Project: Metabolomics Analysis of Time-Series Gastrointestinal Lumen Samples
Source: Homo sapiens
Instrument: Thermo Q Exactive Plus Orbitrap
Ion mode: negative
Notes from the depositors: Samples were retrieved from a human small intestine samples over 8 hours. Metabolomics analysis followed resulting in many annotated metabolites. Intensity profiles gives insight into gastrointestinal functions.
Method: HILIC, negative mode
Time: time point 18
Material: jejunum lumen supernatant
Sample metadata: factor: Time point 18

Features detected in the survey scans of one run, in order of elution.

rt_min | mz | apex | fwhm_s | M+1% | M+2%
9.08 | 149.0440 | 2.5e5 | 4 | - | -
9.08 | 162.0434 | 8.2e4 | 4 | - | -
9.09 | 203.0661 | 5.6e5 | 3 | - | -
9.09 | 85.0279 | 3.4e5 | 5 | - | -
9.09 | 81.0329 | 3.0e5 | 4 | - | -
9.09 | 304.2078 | 2.5e5 | 1 | - | -
9.09 | 309.0815 | 2.3e5 | 4 | - | -
9.09 | 99.0435 | 2.2e5 | 3 | - | -
9.09 | 85.5276 | 1.1e5 | 4 | - | -
9.09 | 380.0848 | 2.8e5 | 16 | - | -
9.09 | 459.0436 | 1.5e5 | 5 | - | -
9.11 | 499.1776 | 1.3e5 | 2 | - | -
9.11 | 191.0184 | 1.2e5 | 6 | - | -
9.12 | 105.0177 | 2.3e5 | 3 | - | -
9.12 | 229.9361 | 9.2e4 | 6 | - | -
9.12 | 144.9219 | 8.7e4 | 6 | - | -
9.12 | 427.1271 | 8.0e4 | 3 | - | -
9.12 | 171.0049 | 7.7e4 | 7 | - | -
9.13 | 473.1609 | 2.6e5 | 3 | 21 | 17
9.13 | 533.1707 | 1.3e5 | 13 | - | -
9.13 | 705.2056 | 1.3e5 | 5 | - | -
9.13 | 131.0446 | 1.0e5 | 4 | - | -
9.13 | 415.1084 | 8.8e4 | 10 | - | -
9.15 | 247.0925 | 5.1e5 | 3 | 10 | -
9.15 | 87.0072 | 1.2e5 | 11 | - | -
9.16 | 175.0710 | 6.0e5 | 3 | 7 | -
9.17 | 143.0334 | 3.4e5 | 3 | - | -
9.17 | 113.0228 | 2.2e5 | 5 | - | -
9.17 | 259.0120 | 1.1e5 | 2 | - | -
9.17 | 216.0977 | 1.3e5 | 2 | 6 | -
9.17 | 276.1191 | 7.7e4 | 4 | - | -
9.17 | 558.2137 | 7.5e4 | 2 | 25 | -
9.18 | 323.0972 | 4.5e5 | 3 | 14 | 2
9.18 | 246.1085 | 3.3e5 | 3 | 10 | -
9.18 | 75.0071 | 8.8e4 | 1 | - | -
9.19 | 258.1813 | 1.6e5 | 3 | 16 | -
9.19 | 600.2970 | 1.2e5 | 2 | 28 | -
9.19 | 482.2353 | 2.4e5 | 3 | 22 | -
9.20 | 100.9320 | 1.9e5 | 1 | - | -
9.20 | 456.1039 | 1.4e5 | 10 | - | -
9.20 | 136.8615 | 9.7e4 | 28 | - | -
9.21 | 105.0177 | 3.2e5 | 5 | - | -
9.22 | 101.0228 | 5.7e5 | 15 | - | -
9.22 | 134.8635 | 2.1e5 | 28 | - | -
9.23 | 132.8663 | 3.3e5 | 10 | - | -
9.23 | 116.9269 | 1.5e5 | 2 | - | -
9.23 | 523.0877 | 1.2e5 | 12 | 21 | -
9.23 | 445.0715 | 1.1e5 | 12 | 14 | 25
9.23 | 233.0768 | 2.1e5 | 3 | 12 | -
9.23 | 100.9320 | 1.7e5 | 2 | - | -
9.23 | 202.0820 | 1.6e5 | 2 | 8 | -
9.23 | 544.1982 | 7.2e4 | 2 | 20 | -
9.24 | 203.0661 | 3.0e5 | 6 | 9 | -
9.25 | 547.1978 | 3.6e5 | 3 | 23 | 5
9.25 | 247.0926 | 2.7e5 | 3 | 10 | -
9.26 | 105.0177 | 4.3e5 | 5 | - | -
9.26 | 161.0550 | 8.3e4 | 1 | - | -
9.28 | 131.0446 | 7.4e4 | 4 | - | -
9.29 | 232.0928 | 3.9e5 | 3 | 10 | -
9.29 | 246.1085 | 1.9e5 | 2 | 12 | -
9.29 | 185.0554 | 1.2e5 | 4 | 12 | -
9.29 | 61.9868 | 1.1e5 | 12 | - | -
9.29 | 170.8318 | 9.9e4 | 5 | - | -
9.30 | 161.0552 | 6.4e5 | 3 | 5 | -
9.30 | 503.1718 | 2.5e5 | 3 | 21 | 6
9.30 | 303.1300 | 1.4e5 | 3 | 12 | -
9.31 | 478.1057 | 2.5e5 | 3 | 19 | 8
9.32 | 489.0518 | 1.6e5 | 5 | 16 | -
9.32 | 75.0072 | 8.7e4 | 2 | - | -
9.33 | 113.0228 | 3.3e5 | 3 | 6 | -
9.33 | 274.1036 | 2.4e5 | 2 | 11 | -
9.33 | 535.1502 | 1.0e5 | 9 | 24 | -
9.33 | 202.0820 | 1.6e5 | 3 | - | -
9.33 | 306.1297 | 9.4e4 | 3 | 17 | -
9.33 | 132.0286 | 8.6e4 | 4 | - | -
9.34 | 275.0877 | 4.7e5 | 3 | 10 | 1
9.35 | 147.0283 | 1.3e5 | 1 | 8 | -
9.35 | 188.0663 | 1.0e5 | 2 | - | -
9.35 | 189.0504 | 1.3e5 | 3 | 8 | -
9.35 | 75.0072 | 1.0e5 | 3 | - | -
9.36 | 134.0412 | 1.3e5 | 2 | - | -
9.36 | 105.0177 | 4.1e5 | 9 | 4 | -
9.36 | 132.8663 | 2.7e5 | 2 | - | -
9.37 | 89.0228 | 5.5e5 | 9 | - | -
9.37 | 194.0374 | 9.6e4 | 16 | - | -
9.37 | 409.0951 | 1.8e5 | 3 | 14 | -
9.37 | 289.1144 | 9.7e4 | 4 | 10 | -
9.38 | 221.0654 | 1.2e5 | 3 | - | -
9.38 | 323.0973 | 7.8e4 | 3 | 16 | -
9.38 | 131.0334 | 7.9e4 | 12 | 7 | -
9.38 | 446.1879 | 1.6e5 | 3 | 18 | -
9.40 | 132.8663 | 2.6e5 | 2 | - | -
9.40 | 100.9320 | 1.5e5 | 9 | - | -
9.42 | 161.0552 | 4.1e5 | 3 | 6 | 4
9.42 | 202.0820 | 1.1e5 | 3 | 10 | -
9.42 | 503.1720 | 8.2e4 | 3 | 21 | -
9.42 | 251.0697 | 7.3e4 | 4 | - | -
9.42 | 260.0879 | 4.5e5 | 3 | 12 | -
9.43 | 112.9840 | 5.9e5 | 2 | - | -
9.43 | 91.0576 | 3.0e5 | 5 | - | -
9.44 | 132.0287 | 3.1e5 | 5 | - | -
9.44 | 134.0412 | 3.1e5 | 6 | 13 | -
9.45 | 303.1300 | 4.8e5 | 2 | 14 | -
9.45 | 273.1196 | 2.2e5 | 2 | 12 | -
9.46 | 574.2088 | 1.4e5 | 4 | 27 | -
9.46 | 261.0719 | 1.1e5 | 4 | 12 | -
9.46 | 477.1639 | 6.2e5 | 9 | 17 | 6
9.46 | 132.8663 | 2.6e5 | 10 | - | -
9.46 | 147.0283 | 1.7e5 | 14 | - | -
9.46 | 304.1140 | 1.5e5 | 3 | 10 | -
9.46 | 75.0072 | 9.8e4 | 7 | - | -
9.47 | 262.1036 | 2.6e5 | 3 | 10 | -
9.47 | 101.0228 | 2.1e5 | 5 | - | -
9.47 | 342.1111 | 1.6e5 | 3 | - | -
9.47 | 96.9680 | 1.3e5 | 4 | - | -
9.47 | 191.0184 | 1.2e5 | 12 | 10 | -
9.47 | 221.0655 | 1.1e5 | 3 | - | -
9.47 | 499.1459 | 9.2e4 | 9 | 18 | -
9.47 | 225.0981 | 8.6e4 | 4 | 19 | -
9.47 | 362.8743 | 8.2e4 | 20 | 25 | -
9.48 | 439.0845 | 1.2e5 | 4 | 16 | -
9.48 | 319.1248 | 1.2e5 | 4 | 12 | -
9.48 | 61.9868 | 1.1e5 | 2 | - | -
9.49 | 219.0610 | 2.8e5 | 3 | 9 | -
9.49 | 274.1036 | 2.8e5 | 3 | 10 | -
9.50 | 116.9269 | 2.2e5 | 8 | - | -
9.50 | 112.9840 | 6.2e5 | 6 | - | -
9.50 | 91.0576 | 3.8e5 | 6 | - | -
9.50 | 293.0865 | 2.2e5 | 5 | 7 | -
9.50 | 203.0352 | 1.3e5 | 13 | 9 | 12
9.50 | 61.9868 | 1.3e5 | 7 | - | -
9.50 | 225.0173 | 1.2e5 | 6 | - | -
9.50 | 275.9761 | 1.2e5 | 12 | - | -
9.50 | 129.0178 | 7.6e4 | 19 | - | -
9.51 | 132.0286 | 3.6e5 | 5 | 3 | -
9.51 | 317.1091 | 1.6e5 | 2 | 12 | -
9.52 | 289.1144 | 1.3e5 | 3 | 9 | -
9.52 | 78.9575 | 1.0e5 | 20 | - | -
9.53 | 245.0882 | 1.3e5 | 3 | - | -
9.54 | 96.9680 | 2.4e5 | 6 | - | -
9.54 | 188.0663 | 5.7e5 | 2 | 7 | -
9.55 | 259.1039 | 4.6e5 | 3 | 10 | -
9.55 | 420.1724 | 7.3e4 | 3 | 19 | -
9.57 | 580.1636 | 5.1e5 | 4 | 23 | 31
9.57 | 590.1925 | 3.8e5 | 4 | 21 | 5
9.57 | 544.1869 | 3.6e5 | 4 | 24 | 6
9.57 | 292.1141 | 2.9e5 | 2 | 10 | -
9.57 | 290.0985 | 1.8e5 | 2 | 13 | -
9.57 | 680.2433 | 1.5e5 | 4 | 24 | -
9.57 | 382.1343 | 8.4e4 | 3 | 14 | -
9.57 | 334.1246 | 1.5e5 | 2 | 11 | -
9.57 | 404.1774 | 1.1e5 | 3 | 22 | -
9.58 | 131.0809 | 9.8e4 | 1 | - | -
9.58 | 261.0720 | 9.2e4 | 4 | 6 | -
9.59 | 171.0397 | 7.1e4 | 4 | - | -
9.60 | 100.9320 | 1.2e5 | 15 | - | -
9.60 | 248.1348 | 1.0e5 | 5 | 7 | -
9.61 | 131.0810 | 6.6e5 | 2 | 5 | -
9.61 | 179.1406 | 3.1e5 | 3 | - | -
9.61 | 138.1249 | 1.9e5 | 3 | - | -
9.61 | 255.1089 | 1.7e5 | 3 | 13 | -
9.61 | 101.0228 | 1.2e5 | 15 | - | -
9.61 | 174.1000 | 1.1e5 | 3 | - | -
9.61 | 75.0072 | 1.0e5 | 8 | - | -
9.61 | 354.2589 | 9.3e4 | 2 | - | -
9.61 | 89.0228 | 5.4e5 | 5 | - | -
9.61 | 260.0879 | 2.9e5 | 3 | 12 | -
9.61 | 347.2149 | 1.2e5 | 3 | 14 | 34
9.61 | 466.1596 | 9.2e4 | 2 | - | -
9.61 | 369.1967 | 8.6e4 | 3 | - | -
9.62 | 241.0908 | 2.7e5 | 6 | 7 | 21
9.62 | 515.2190 | 1.1e5 | 4 | 25 | 23
9.63 | 341.1077 | 4.4e5 | 3 | 14 | 1
9.63 | 501.2086 | 3.5e5 | 3 | 21 | 6
9.63 | 496.1772 | 2.4e5 | 3 | 23 | 5
9.65 | 376.1004 | 5.7e5 | 3 | 13 | 29
9.65 | 340.1237 | 3.4e5 | 3 | 14 | -
9.65 | 500.2243 | 2.5e5 | 3 | 19 | -
9.65 | 495.1932 | 1.8e5 | 3 | 17 | -
9.65 | 476.1796 | 9.4e4 | 3 | 21 | -
9.66 | 132.0287 | 3.9e5 | 8 | - | -
9.66 | 245.0882 | 2.7e5 | 2 | - | -
9.66 | 61.9868 | 1.1e5 | 4 | - | -
9.66 | 486.2292 | 9.7e4 | 2 | 17 | -
9.67 | 105.0177 | 5.8e5 | 10 | 4 | -
9.67 | 158.0858 | 5.4e5 | 8 | - | -
9.67 | 134.0412 | 4.1e5 | 16 | 12 | 7
9.67 | 332.0307 | 3.4e5 | 3 | 16 | -
9.67 | 211.0825 | 3.0e5 | 3 | 13 | 90
9.67 | 319.1248 | 2.8e5 | 3 | 12 | -
9.67 | 248.0879 | 2.6e5 | 2 | 7 | -
9.67 | 635.1910 | 1.3e5 | 3 | 30 | -
9.67 | 353.0868 | 1.2e5 | 10 | - | -
9.67 | 340.0808 | 9.2e4 | 3 | 17 | -
9.67 | 221.1348 | 8.2e4 | 3 | - | -
9.68 | 91.0576 | 3.8e5 | 11 | 5 | -
9.68 | 487.2132 | 1.8e5 | 3 | 16 | -
9.68 | 376.1462 | 1.7e5 | 2 | 18 | -
9.69 | 89.0228 | 5.3e5 | 24 | - | -
9.69 | 406.1567 | 1.4e5 | 2 | 21 | -
